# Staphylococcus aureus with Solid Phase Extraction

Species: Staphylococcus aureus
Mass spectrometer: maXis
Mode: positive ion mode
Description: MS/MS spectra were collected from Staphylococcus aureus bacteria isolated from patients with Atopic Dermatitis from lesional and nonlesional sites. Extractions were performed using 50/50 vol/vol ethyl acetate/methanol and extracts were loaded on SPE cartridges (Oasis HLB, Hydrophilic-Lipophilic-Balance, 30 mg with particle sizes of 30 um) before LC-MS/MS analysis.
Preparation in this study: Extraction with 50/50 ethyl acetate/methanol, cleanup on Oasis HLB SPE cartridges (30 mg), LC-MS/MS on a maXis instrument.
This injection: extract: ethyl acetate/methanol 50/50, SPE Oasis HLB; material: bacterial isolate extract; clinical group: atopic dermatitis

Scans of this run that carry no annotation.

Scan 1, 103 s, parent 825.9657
825.9664 <1.00> 693.9354 <0.09> 263.9104 <0.07> 274.9525 <0.05> 315.8921 <0.04> 245.8876 <0.04> 694.9548 <0.04> 364.9463 <0.04> 193.9606 <0.04> 307.9288 <0.04> 191.9533 <0.04> 247.9378 <0.04> 272.9216 <0.04> 434.9465 <0.03> 449.9146 <0.03> 316.7441 <0.03> 383.1148 <0.03> 469.9209 <0.03>

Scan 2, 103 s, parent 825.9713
825.9668 <1.00> 263.9062 <0.17> 711.9388 <0.10> 581.9372 <0.09> 376.1973 <0.08> 337.8975 <0.07> 175.9844 <0.06> 471.9101 <0.06> 561.9324 <0.06> 519.2606 <0.06> 693.9479 <0.06> 228.9707 <0.06> 264.8997 <0.06> 284.8902 <0.06> 219.7637 <0.05> 582.9323 <0.05> 275.9149 <0.05> 359.9104 <0.05>

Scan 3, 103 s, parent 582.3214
582.3263 <1.00> 129.1015 <0.21> 241.1420 <0.17> 197.0587 <0.13> 343.2357 <0.13> 337.2250 <0.12> 239.1588 <0.11> 240.1252 <0.08> 264.1367 <0.08> 466.2157 <0.08> 475.1616 <0.06>

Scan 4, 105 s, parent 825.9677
825.9680 <1.00> 823.0146 <0.11> 245.8904 <0.10> 337.9038 <0.09> 448.9146 <0.07> 357.8968 <0.07> 451.8931 <0.07> 693.9574 <0.07> 505.1928 <0.06> 663.2588 <0.06> 187.9477 <0.06> 431.9367 <0.06> 470.8910 <0.06> 621.9036 <0.05> 471.2371 <0.05> 263.8843 <0.05> 630.9472 <0.05> 376.8976 <0.05>

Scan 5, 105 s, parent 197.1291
197.1267 <1.00> 169.1317 <0.14>

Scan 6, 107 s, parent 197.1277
197.1307 <1.00> 116.0717 <0.11> 103.0519 <0.08> 140.0392 <0.08> 169.1402 <0.06> 140.0769 <0.05> 124.1075 <0.02>

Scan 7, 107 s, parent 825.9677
825.9638 <1.00> 245.8932 <0.13> 543.9489 <0.10> 547.0527 <0.10> 586.8954 <0.10> 335.8958 <0.09> 694.0137 <0.09> 264.8872 <0.08> 580.9238 <0.08> 581.9603 <0.08> 249.0125 <0.08> 471.8770 <0.08> 384.2008 <0.07> 247.8029 <0.07> 474.9138 <0.07> 263.9055 <0.07> 416.9046 <0.07> 693.8618 <0.07>

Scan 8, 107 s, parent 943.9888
943.9954 <1.00> 194.0862 <0.05> 664.9768 <0.05> 732.2168 <0.05> 321.9233 <0.05> 709.1991 <0.04> 731.9701 <0.04> 284.0893 <0.04> 790.9856 <0.03> 283.0972 <0.03> 860.9457 <0.03> 935.1733 <0.03> 594.2017 <0.03> 690.8908 <0.03> 902.0061 <0.03> 630.8780 <0.02> 663.9681 <0.02> 877.1617 <0.02>

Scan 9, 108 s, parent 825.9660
825.9639 <1.00> 581.9279 <0.14> 693.9521 <0.13> 245.8899 <0.09> 694.9549 <0.08> 262.8755 <0.06> 223.8898 <0.06> 418.9043 <0.06> 408.1768 <0.06> 228.9156 <0.05> 212.9320 <0.05> 337.8969 <0.05> 375.9111 <0.05> 242.8902 <0.04> 385.8921 <0.04> 689.9933 <0.04> 698.1404 <0.04> 469.9075 <0.04>

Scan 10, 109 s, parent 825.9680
825.9623 <1.00> 469.9220 <0.12> 581.9437 <0.07> 335.8933 <0.07> 693.9345 <0.07> 212.9187 <0.05> 245.9023 <0.05> 447.9061 <0.05> 236.9641 <0.05> 336.9053 <0.05> 228.9236 <0.05> 320.9362 <0.05> 411.4975 <0.05> 228.9019 <0.04> 358.9323 <0.04> 258.9591 <0.04> 299.9095 <0.04> 451.9020 <0.04>

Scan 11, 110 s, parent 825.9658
825.9639 <1.00> 581.9373 <0.22> 337.8848 <0.19> 510.8013 <0.15> 267.0155 <0.14> 204.0657 <0.13> 337.9160 <0.13> 256.9265 <0.13> 343.9355 <0.12> 183.0988 <0.12> 238.9578 <0.11> 339.9305 <0.11> 467.9221 <0.11> 243.8936 <0.11> 299.9476 <0.11> 677.9899 <0.10> 288.8938 <0.10> 449.9110 <0.10>

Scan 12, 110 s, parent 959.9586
957.9921 <1.00> 566.9972 <0.48> 174.0392 <0.27> 700.2765 <0.25> 826.0115 <0.24> 658.1855 <0.23> 510.1701 <0.22> 433.9453 <0.21> 545.9619 <0.19> 749.9737 <0.18> 691.9390 <0.17> 620.3068 <0.17> 958.0565 <0.16> 565.9584 <0.15> 599.9363 <0.15> 486.8562 <0.12> 298.9097 <0.11> 768.2064 <0.11>

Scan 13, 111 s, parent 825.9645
825.9670 <1.00> 581.9290 <0.17> 693.9579 <0.17> 467.9236 <0.14> 104.1084 <0.11> 245.8858 <0.11> 358.8863 <0.10> 375.9273 <0.09> 247.8782 <0.08> 657.9744 <0.07> 334.1696 <0.07> 357.8993 <0.07> 361.9121 <0.07> 341.9897 <0.07> 277.9061 <0.06> 283.0967 <0.06> 336.8767 <0.06> 238.9695 <0.06>

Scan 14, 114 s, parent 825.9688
825.9716 <1.00> 449.9147 <0.10> 693.9519 <0.09> 245.8901 <0.07> 711.9306 <0.06> 789.9808 <0.06> 337.9004 <0.06> 581.9503 <0.05> 357.9026 <0.05> 320.9229 <0.05> 518.9567 <0.05> 254.9210 <0.05> 268.8860 <0.04> 452.9066 <0.04> 246.9247 <0.04> 531.9563 <0.04> 645.2006 <0.04> 563.1433 <0.04>

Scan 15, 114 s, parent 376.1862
261.1189 <1.00> 233.1278 <0.86> 376.1911 <0.81> 262.1322 <0.34> 279.1370 <0.29> 225.1686 <0.26> 314.1396 <0.18> 338.1749 <0.18> 183.0761 <0.17> 239.1081 <0.17> 270.1809 <0.17> 234.1183 <0.14> 181.0922 <0.14> 337.1812 <0.14>

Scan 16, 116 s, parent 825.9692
825.9673 <1.00> 693.9618 <0.10> 303.9653 <0.09> 245.8861 <0.09> 584.1083 <0.08> 711.9631 <0.08> 581.9109 <0.08> 320.9784 <0.07> 248.9004 <0.07> 701.3267 <0.07> 342.9234 <0.07> 246.9142 <0.07> 620.9972 <0.07> 449.9070 <0.06> 232.9635 <0.06> 568.1785 <0.06> 357.8926 <0.06> 441.9825 <0.06>

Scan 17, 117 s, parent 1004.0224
943.9999 <1.00> 945.0029 <0.40> 943.8512 <0.16> 296.0622 <0.14> 258.9735 <0.13> 945.9990 <0.13> 428.0951 <0.11> 522.1306 <0.11> 711.8604 <0.11> 943.7336 <0.11> 695.1539 <0.10> 277.1074 <0.09> 719.0171 <0.07> 934.8891 <0.07> 941.8345 <0.07> 530.6496 <0.06> 622.5844 <0.05> 628.1454 <0.05>

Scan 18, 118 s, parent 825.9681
825.9684 <1.00> 693.9446 <0.14> 247.9286 <0.11> 449.9168 <0.11> 583.9339 <0.11> 249.0581 <0.10> 194.0024 <0.10> 233.9471 <0.09> 373.9937 <0.09> 314.0297 <0.08> 249.8786 <0.07> 243.8898 <0.07> 384.1521 <0.07> 675.9992 <0.07> 283.0062 <0.07> 329.9261 <0.07> 451.9359 <0.07> 276.9263 <0.06>

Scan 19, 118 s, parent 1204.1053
283.1042 <1.00> 943.9980 <0.96> 284.1105 <0.21> 945.0065 <0.13> 1023.9384 <0.09> 946.0038 <0.08> 944.9048 <0.08> 301.0948 <0.07> 620.4586 <0.07> 288.1600 <0.07> 946.9016 <0.06> 499.2148 <0.06> 470.9878 <0.06> 491.8816 <0.05> 284.0764 <0.05> 945.8134 <0.05> 1088.0664 <0.05> 288.1989 <0.05>

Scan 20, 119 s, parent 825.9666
825.9642 <1.00> 247.8925 <0.19> 583.9247 <0.12> 243.8973 <0.12> 565.3810 <0.12> 287.9562 <0.10> 433.9465 <0.10> 579.9323 <0.10> 693.9367 <0.10> 227.9224 <0.10> 321.9355 <0.09> 581.9337 <0.09> 340.9167 <0.09> 239.9616 <0.08> 309.8991 <0.07> 355.9113 <0.07> 375.9155 <0.07> 263.9007 <0.06>

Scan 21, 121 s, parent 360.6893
116.0713 <1.00> 207.1492 <0.54> 360.6930 <0.51> 110.0717 <0.46> 333.0653 <0.37> 181.0614 <0.29> 242.1490 <0.25> 166.0553 <0.25> 337.1505 <0.24> 247.1467 <0.24> 199.1334 <0.23> 217.0787 <0.23> 234.1306 <0.23> 221.1425 <0.22> 84.0409 <0.20> 129.0997 <0.18> 317.2143 <0.18> 226.0893 <0.18>

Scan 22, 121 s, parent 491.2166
229.1578 <1.00> 491.2144 <0.45> 182.0441 <0.37> 352.6898 <0.22> 264.0728 <0.20> 263.0686 <0.18> 342.1899 <0.17> 231.1095 <0.15> 171.0734 <0.14> 86.0987 <0.14> 468.2672 <0.14> 197.1049 <0.14> 244.1109 <0.14> 283.1091 <0.13> 262.1309 <0.13> 361.7028 <0.12> 318.9033 <0.11> 196.0861 <0.10>

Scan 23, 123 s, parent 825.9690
825.9642 <1.00> 263.9016 <0.12> 357.9283 <0.12> 275.9037 <0.10> 266.8846 <0.10> 358.9514 <0.10> 400.9114 <0.10> 564.9781 <0.09> 523.9438 <0.09> 306.8990 <0.08> 388.9469 <0.08> 675.9423 <0.08> 705.1482 <0.08> 265.9008 <0.08> 528.2224 <0.08> 452.6775 <0.08> 591.9542 <0.08> 469.9174 <0.08>

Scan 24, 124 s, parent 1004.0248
943.9865 <1.00> 945.0223 <0.13> 511.1367 <0.10> 117.9860 <0.10> 944.1398 <0.09> 657.8557 <0.09> 693.0026 <0.09> 791.0128 <0.08> 458.6600 <0.08> 944.9498 <0.07> 590.2171 <0.07> 692.2419 <0.07> 923.0088 <0.07> 298.9879 <0.06> 932.2639 <0.06> 943.8641 <0.06> 789.9960 <0.06> 279.0860 <0.06>

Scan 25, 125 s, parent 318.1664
255.1137 <1.00> 244.1684 <0.72> 300.1680 <0.64> 120.0774 <0.55> 227.1183 <0.45> 158.0590 <0.27> 147.1126 <0.26> 173.1349 <0.23> 142.0838 <0.22> 201.1248 <0.22> 227.0837 <0.20> 170.0967 <0.19> 301.1673 <0.19> 149.0770 <0.18> 233.1674 <0.18> 195.0857 <0.17> 129.0645 <0.17> 316.2040 <0.15>

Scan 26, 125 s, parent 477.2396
229.1594 <1.00> 477.2330 <0.65> 249.0874 <0.38> 230.1562 <0.26> 183.1465 <0.23> 260.1024 <0.15> 214.0483 <0.14> 251.0793 <0.12> 168.0553 <0.11> 206.0679 <0.11> 370.2603 <0.11> 150.0533 <0.11> 197.1281 <0.10> 435.1506 <0.09> 250.0647 <0.09> 331.0927 <0.09> 269.1228 <0.09> 196.0909 <0.08>

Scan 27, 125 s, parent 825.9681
825.9611 <1.00> 245.8940 <0.15> 665.7561 <0.13> 233.9387 <0.13> 263.9136 <0.11> 467.9171 <0.11> 422.1951 <0.11> 807.0970 <0.10> 505.2010 <0.10> 247.8828 <0.10> 299.9304 <0.10> 693.9459 <0.10> 694.9365 <0.10> 632.3251 <0.09> 449.8957 <0.09> 563.9366 <0.09> 695.9379 <0.08> 531.1844 <0.08>

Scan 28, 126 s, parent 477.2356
229.1564 <1.00> 249.0919 <0.36> 214.0553 <0.09> 157.0984 <0.09> 413.2285 <0.06> 230.1508 <0.06> 229.1074 <0.05> 168.0547 <0.05> 232.0780 <0.05> 250.0881 <0.05> 363.1809 <0.05> 374.2171 <0.05> 299.1594 <0.04> 151.0416 <0.03> 357.2379 <0.03> 297.1805 <0.03> 227.0511 <0.03> 454.1792 <0.03>

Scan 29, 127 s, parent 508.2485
508.2479 <1.00> 178.1369 <0.17> 228.1184 <0.15> 230.1029 <0.13> 333.0179 <0.12> 310.1424 <0.12> 213.1197 <0.12> 485.1170 <0.11> 256.1302 <0.10> 161.0835 <0.10> 292.1109 <0.10> 312.1939 <0.10> 419.2103 <0.10> 420.1728 <0.09> 227.1369 <0.09> 391.9499 <0.09> 278.1212 <0.08> 373.1058 <0.08>

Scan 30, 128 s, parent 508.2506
508.2523 <1.00> 110.0728 <0.23> 227.1152 <0.17> 227.0909 <0.10> 228.1152 <0.07> 254.1558 <0.07> 209.1053 <0.07> 181.1084 <0.07> 235.1191 <0.07> 392.2007 <0.05> 419.2054 <0.05> 251.1538 <0.05> 438.2224 <0.05> 340.2274 <0.05> 272.1556 <0.05> 304.1641 <0.05> 460.8354 <0.05> 505.2466 <0.05>

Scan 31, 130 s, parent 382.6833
195.0792 <1.00> 215.1361 <0.99> 167.0812 <0.78> 244.1664 <0.77> 235.1157 <0.70> 101.0709 <0.58> 217.1233 <0.54> 213.1154 <0.48> 183.1476 <0.43> 286.1735 <0.42> 259.0735 <0.39> 110.0705 <0.35> 196.0600 <0.35> 209.0936 <0.32> 219.1092 <0.32> 244.1009 <0.30> 227.1017 <0.29> 266.1315 <0.28>

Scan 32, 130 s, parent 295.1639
295.1678 <1.00> 137.0802 <0.25> 187.0415 <0.25> 136.0760 <0.22> 110.0712 <0.20> 235.1737 <0.18> 284.1160 <0.17> 249.2718 <0.07> 139.9219 <0.04>

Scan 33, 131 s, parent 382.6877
244.1650 <1.00> 259.0747 <0.35> 167.0821 <0.22> 215.1378 <0.21> 217.1294 <0.21> 266.1229 <0.14> 314.1721 <0.11> 277.0939 <0.11> 195.0763 <0.10> 196.0579 <0.08> 382.6843 <0.08> 181.0955 <0.08> 101.0723 <0.07> 185.0929 <0.07> 373.6792 <0.07> 235.1194 <0.07> 147.1155 <0.07> 245.1674 <0.06>

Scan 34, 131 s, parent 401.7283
244.1270 <1.00> 299.2090 <0.41> 136.0759 <0.22> 227.0981 <0.22> 245.1324 <0.16> 300.1984 <0.16> 234.1171 <0.13> 259.1422 <0.13> 147.0788 <0.12> 378.2649 <0.10> 233.1299 <0.10> 391.2058 <0.10> 148.0860 <0.10> 184.0809 <0.10> 383.2023 <0.09> 226.1214 <0.09> 339.1963 <0.09> 268.1697 <0.08>

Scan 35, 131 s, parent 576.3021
314.1730 <1.00> 235.1250 <0.78> 266.1238 <0.77> 249.0964 <0.49> 363.1732 <0.49> 376.1917 <0.48> 229.1559 <0.40> 217.0876 <0.40> 267.1255 <0.38> 315.1772 <0.35> 217.1192 <0.31> 332.1269 <0.31> 350.1398 <0.29> 179.0849 <0.27> 342.1650 <0.27> 252.1494 <0.27> 181.0884 <0.26> 226.1149 <0.25>

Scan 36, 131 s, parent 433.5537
217.1188 <1.00> 285.1065 <0.52> 314.1735 <0.36> 388.1613 <0.34> 363.1778 <0.34> 218.1196 <0.32> 221.1062 <0.29> 296.1524 <0.29> 413.1637 <0.24> 339.1919 <0.24> 165.0757 <0.21> 101.0723 <0.20> 315.1754 <0.18> 226.1171 <0.17> 208.1117 <0.16> 211.1417 <0.16> 257.1008 <0.16> 187.1092 <0.15>

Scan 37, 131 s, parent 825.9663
825.9662 <1.00> 469.9260 <0.16> 581.9216 <0.14> 337.9099 <0.12> 433.1928 <0.10> 526.2400 <0.10> 544.1647 <0.09> 247.8859 <0.09> 339.1403 <0.09> 438.0593 <0.08> 256.9687 <0.07> 209.0780 <0.07> 711.9508 <0.07> 331.9258 <0.07> 598.2435 <0.07> 693.9534 <0.07> 490.1766 <0.07> 699.1963 <0.07>

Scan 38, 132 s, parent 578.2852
578.2875 <1.00> 350.1351 <0.58> 314.1710 <0.50> 229.1576 <0.44> 217.1212 <0.22> 235.1224 <0.21> 376.1938 <0.16> 332.1366 <0.15> 363.1790 <0.15> 576.3028 <0.14> 266.1216 <0.12> 175.0835 <0.11> 120.0513 <0.10> 296.1654 <0.10> 351.1333 <0.10> 185.0936 <0.09> 575.2933 <0.09> 306.1106 <0.09>

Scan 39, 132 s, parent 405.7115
136.0734 <1.00> 244.1305 <0.57> 404.1628 <0.41> 292.1356 <0.27> 130.0451 <0.20> 240.1369 <0.19> 181.0492 <0.19> 265.1292 <0.19> 403.1559 <0.19> 147.0795 <0.19> 195.1100 <0.18> 359.2494 <0.18> 275.1033 <0.17> 118.0898 <0.16> 119.0481 <0.16> 217.1137 <0.15> 229.1311 <0.15> 137.0785 <0.15>

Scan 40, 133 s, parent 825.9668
825.9669 <1.00> 266.8897 <0.14> 693.9412 <0.11> 337.8885 <0.10> 598.7578 <0.08> 659.7440 <0.07> 695.9955 <0.07> 246.9357 <0.07> 263.9064 <0.07> 694.9501 <0.07> 582.9860 <0.07> 378.8938 <0.06> 544.2173 <0.06> 244.8809 <0.06> 335.9268 <0.06> 673.9333 <0.06> 578.2948 <0.05> 264.8894 <0.05>

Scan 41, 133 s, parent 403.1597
136.0783 <1.00> 147.0463 <0.61> 244.1204 <0.54> 359.2271 <0.49> 219.1105 <0.48> 258.0802 <0.47> 137.0862 <0.40> 209.0912 <0.39> 106.0663 <0.38> 300.9128 <0.38> 274.1472 <0.36> 144.0765 <0.33> 391.1993 <0.31> 240.1416 <0.30> 144.9936 <0.26> 401.2195 <0.24> 388.1762 <0.19> 245.1362 <0.16>

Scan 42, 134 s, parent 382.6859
215.1393 <1.00> 244.1655 <0.66> 196.0602 <0.30> 259.0739 <0.28> 217.1293 <0.26> 266.1263 <0.24> 272.1633 <0.21> 195.0734 <0.19> 110.0721 <0.18> 101.0731 <0.18> 229.1521 <0.16> 363.1805 <0.16> 213.0884 <0.15> 286.1873 <0.14> 339.2353 <0.14> 268.1678 <0.14> 127.0868 <0.13> 314.1702 <0.13>

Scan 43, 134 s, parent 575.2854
217.1176 <1.00> 314.1730 <0.87> 575.2880 <0.84> 218.1208 <0.81> 229.1614 <0.81> 266.1257 <0.77> 391.1649 <0.74> 350.1370 <0.59> 363.1802 <0.56> 428.2177 <0.42> 235.1187 <0.42> 245.1285 <0.40> 573.3286 <0.38> 236.1208 <0.38> 331.1627 <0.36> 173.0965 <0.34> 155.0676 <0.33> 350.2136 <0.33>

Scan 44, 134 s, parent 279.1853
116.0724 <1.00> 230.1518 <0.28> 129.1018 <0.16> 84.0842 <0.13> 117.0732 <0.09> 213.9240 <0.08> 267.1812 <0.07> 116.0409 <0.07> 224.1344 <0.07> 212.1369 <0.07> 263.1764 <0.07> 233.1248 <0.07> 256.1658 <0.06> 257.1646 <0.06> 84.0450 <0.06> 210.1601 <0.06> 263.0816 <0.06> 104.0519 <0.05>

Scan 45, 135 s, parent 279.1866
116.0706 <1.00> 129.1006 <0.30> 230.1526 <0.21> 228.1728 <0.20> 227.1417 <0.17> 185.1645 <0.15> 230.1339 <0.14> 263.1692 <0.13> 117.0787 <0.12> 183.1579 <0.12> 212.1343 <0.11> 267.1916 <0.10> 181.1341 <0.09> 197.1687 <0.09> 257.1611 <0.09> 116.0482 <0.08> 198.1457 <0.08> 198.1736 <0.08>

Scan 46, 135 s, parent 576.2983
314.1635 <1.00> 331.1597 <0.66> 266.1215 <0.57> 363.1796 <0.55> 217.1167 <0.52> 213.1203 <0.51> 235.1103 <0.50> 315.1747 <0.47> 168.0704 <0.47> 219.1118 <0.43> 573.3272 <0.38> 428.2235 <0.36> 148.0437 <0.34> 430.8482 <0.34> 264.1298 <0.33> 350.1342 <0.33> 574.3054 <0.32> 199.0766 <0.31>

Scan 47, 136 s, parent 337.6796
244.1269 <1.00> 171.1156 <0.86> 116.0693 <0.50> 172.1138 <0.32> 223.0915 <0.30> 245.1279 <0.29> 262.1583 <0.25> 233.1251 <0.22> 159.0957 <0.21> 136.0760 <0.21> 130.0528 <0.20> 144.1182 <0.19> 270.1828 <0.17> 281.1950 <0.17> 143.1116 <0.17> 325.9304 <0.17> 147.0451 <0.16> 120.0839 <0.15>

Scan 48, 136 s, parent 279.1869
116.0706 <1.00> 230.1464 <0.18> 229.1599 <0.17> 208.1663 <0.17> 117.0746 <0.16> 129.0927 <0.16> 139.0871 <0.16> 129.1017 <0.15> 212.1339 <0.14> 191.0788 <0.14> 84.0604 <0.12> 84.0859 <0.12> 118.0803 <0.12> 217.1286 <0.12> 185.1627 <0.12> 130.0481 <0.11> 197.1636 <0.11> 238.1571 <0.11>

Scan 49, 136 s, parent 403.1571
403.1576 <1.00> 244.1315 <0.09> 106.0467 <0.08> 311.2201 <0.06> 213.0710 <0.06> 330.0753 <0.06> 360.1162 <0.06> 356.1047 <0.05> 147.0732 <0.05> 247.1175 <0.05> 298.2175 <0.05> 270.8785 <0.04> 255.1080 <0.04> 281.2080 <0.04> 294.0865 <0.03> 401.2079 <0.03> 325.2205 <0.02>

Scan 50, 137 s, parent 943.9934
943.9977 <1.00> 480.2627 <0.11> 451.9640 <0.10> 713.1590 <0.09> 728.3420 <0.09> 307.8536 <0.08> 222.1724 <0.08> 424.9817 <0.08> 548.2470 <0.08> 506.4886 <0.08> 266.1257 <0.07> 272.1696 <0.07> 251.0864 <0.07> 688.1531 <0.07> 926.2914 <0.06> 718.7318 <0.06> 733.1118 <0.06> 676.9826 <0.05>

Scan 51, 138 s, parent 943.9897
943.9843 <1.00> 587.1699 <0.15> 901.9729 <0.13> 330.1885 <0.13> 503.2560 <0.12> 521.0195 <0.11> 619.2957 <0.11> 244.1644 <0.11> 529.2957 <0.11> 555.2393 <0.10> 308.1477 <0.10> 879.1943 <0.10> 289.0959 <0.09> 567.9808 <0.09> 766.2333 <0.09> 281.0416 <0.09> 526.1818 <0.09> 893.8543 <0.09>

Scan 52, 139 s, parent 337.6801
244.1303 <1.00> 171.1129 <0.47> 143.1173 <0.40> 233.1291 <0.13> 116.0699 <0.12> 245.1351 <0.10> 147.0675 <0.09> 172.1167 <0.07> 281.1976 <0.06> 262.1686 <0.06> 131.0571 <0.05> 223.1034 <0.05> 227.1167 <0.05> 235.1476 <0.05> 299.1950 <0.05> 300.2141 <0.05> 261.1195 <0.04> 120.0851 <0.04>

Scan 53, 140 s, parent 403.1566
403.1578 <1.00> 284.1995 <0.20> 280.0245 <0.18> 171.1154 <0.16> 328.0876 <0.16> 258.0964 <0.15> 261.0836 <0.13> 178.9474 <0.12> 401.2682 <0.11> 401.1825 <0.10> 267.1954 <0.10> 378.0712 <0.10> 248.0821 <0.08> 301.1888 <0.08> 314.0305 <0.05>

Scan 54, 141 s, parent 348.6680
143.1156 <1.00> 171.1132 <0.86> 244.1214 <0.45> 183.1475 <0.40> 172.1126 <0.39> 147.0822 <0.36> 244.1541 <0.34> 115.1235 <0.33> 144.1214 <0.31> 176.0351 <0.29> 314.1176 <0.29> 117.0656 <0.28> 244.1707 <0.27> 261.1683 <0.27> 302.1148 <0.27> 301.1266 <0.26> 214.0444 <0.25> 245.1290 <0.24>

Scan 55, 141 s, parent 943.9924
943.9943 <1.00> 369.1938 <0.11> 606.1869 <0.10> 265.0947 <0.09> 698.3300 <0.09> 440.1913 <0.09> 632.3116 <0.09> 649.2501 <0.09> 696.3588 <0.09> 844.4033 <0.09> 901.9872 <0.09> 317.1471 <0.08> 655.9818 <0.08> 720.2969 <0.08> 496.2039 <0.07> 555.2383 <0.07> 923.0143 <0.07> 625.2619 <0.06>

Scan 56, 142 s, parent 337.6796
244.1290 <1.00> 143.1178 <0.67> 171.1133 <0.54> 233.1285 <0.16> 245.1314 <0.10> 227.1008 <0.10> 261.1200 <0.08> 144.1208 <0.05> 234.1295 <0.04> 172.1144 <0.04> 268.1649 <0.03> 171.0757 <0.03> 136.0729 <0.02> 84.0455 <0.02> 246.1314 <0.02> 228.1039 <0.02> 147.0753 <0.02> 226.1120 <0.02>

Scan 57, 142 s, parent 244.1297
86.0969 <1.00> 199.1857 <0.53> 132.1005 <0.39> 197.1291 <0.34> 200.0976 <0.23> 217.1329 <0.18> 116.0729 <0.17> 225.1207 <0.13> 126.0563 <0.09>

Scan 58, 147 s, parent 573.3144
573.3140 <1.00> 202.1031 <0.08> 380.1233 <0.08> 331.1617 <0.08> 556.3018 <0.07> 314.1729 <0.07> 244.1268 <0.07> 413.2442 <0.07> 169.1045 <0.07> 110.0688 <0.07> 302.1462 <0.06> 366.1762 <0.06> 428.2104 <0.06> 447.2567 <0.06> 400.9338 <0.06> 197.1001 <0.06> 343.2104 <0.06> 428.1045 <0.06>

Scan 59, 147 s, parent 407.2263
407.2307 <1.00> 217.1163 <0.32> 195.1063 <0.29> 308.1487 <0.28> 227.1358 <0.24> 309.1540 <0.22> 224.1164 <0.21> 284.1198 <0.19> 383.9741 <0.19> 191.1200 <0.17> 363.2281 <0.17> 218.1394 <0.17> 295.1606 <0.17> 352.0747 <0.17> 295.1260 <0.16> 137.0733 <0.16> 308.1109 <0.16> 244.1258 <0.15>

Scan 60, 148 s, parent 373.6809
244.1646 <1.00> 259.0718 <0.72> 217.1307 <0.54> 167.0833 <0.51> 195.0743 <0.27> 147.1088 <0.21> 260.0745 <0.17> 140.0562 <0.13> 213.0694 <0.12> 231.0783 <0.12> 148.1148 <0.12> 104.0569 <0.11> 245.1676 <0.11> 233.1044 <0.11> 181.1233 <0.11> 357.1349 <0.11> 244.0936 <0.11> 168.0876 <0.11>
